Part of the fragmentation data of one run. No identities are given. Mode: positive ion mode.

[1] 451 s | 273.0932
50-100%	273.094
20-50%	174.009	167.007	165.008
5-20%	232.072	230.143	176.007	163.100	150.104	149.084	148.998	146.998	124.088	122.073	112.088	111.081	110.073	109.077
0-5%	201.165	175.005	97.077	83.062

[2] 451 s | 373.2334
50-100%	327.226	90.977
20-50%	373.238	328.236
5-20%	158.966
0-5%	360.942	298.325	177.117	111.092	83.941

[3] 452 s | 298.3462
50-100%	298.346
0-5%	231.100	186.224	176.095	175.101	164.095	163.000	158.193	147.000	137.084	123.118	122.073	112.088	110.072	109.102	109.077	97.102	95.087	87.045	85.077	83.087	81.071

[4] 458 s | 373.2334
50-100%	327.227	90.977
20-50%	373.237	328.236
0-5%	329.244	238.955	189.061	112.088	87.093

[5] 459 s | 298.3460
50-100%	298.346
0-5%	288.987	268.264	257.154	240.236	231.098	186.224	163.000	158.192	136.088	122.073	112.088	110.072	109.102	97.103	95.087	90.978	87.045	86.998	85.077	83.086	81.071

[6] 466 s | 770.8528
50-100%	226.951
20-50%	362.926	158.964	90.977
5-20%	430.912	294.938	286.990	216.922	80.948
0-5%	227.958

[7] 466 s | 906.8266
50-100%	226.951
20-50%	362.927	158.964	90.977
5-20%	430.912	352.903	294.942	286.994	227.958	216.924	80.949
0-5%	771.381	420.889	226.931

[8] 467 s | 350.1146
50-100%	268.062
20-50%	309.088	270.060
5-20%	311.086	310.095	269.065	227.035
0-5%	229.014	228.019

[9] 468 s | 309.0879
50-100%	159.969	141.959	113.964
20-50%	268.061	131.974
5-20%	287.841	286.886	285.842	270.060	264.919	262.880	257.881	220.884	161.969	158.973	157.974	149.940	140.963	124.087	116.972	90.977
0-5%	117.981

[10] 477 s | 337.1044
50-100%	337.104
5-20%	315.885	314.822	296.151	290.882	272.872	149.073
0-5%	326.822	318.796	314.857	308.854	308.812	298.829	297.877	292.878	290.850	274.868	246.891	244.889	228.878	213.116	113.965

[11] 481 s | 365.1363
50-100%	365.135	90.977
20-50%	338.846	220.938
5-20%	343.885	338.807	325.837	320.835	315.890	297.878	292.841	290.881	285.878	220.908	96.986

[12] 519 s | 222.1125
50-100%	222.116	200.972	177.956	155.975
20-50%	200.020	178.125	174.993	159.971	156.982	141.959	119.049	113.964
5-20%	182.965	165.057	163.039	159.948	153.961	137.966	132.960	121.066	102.950	93.071

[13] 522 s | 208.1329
50-100%	208.136	203.938	149.060
20-50%	185.928	184.969
5-20%	192.105	186.938	186.921	177.057	174.987	149.097	149.071	84.961
0-5%	186.969	153.092	150.065	143.998	133.102	123.081	113.965	107.050	86.061

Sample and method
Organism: Homo sapiens
Instrument: Q Exactive
Preparation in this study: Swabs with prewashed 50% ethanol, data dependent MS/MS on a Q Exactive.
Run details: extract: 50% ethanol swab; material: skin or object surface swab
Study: MS Group 4 Person 4.1 through 4.4
MassIVE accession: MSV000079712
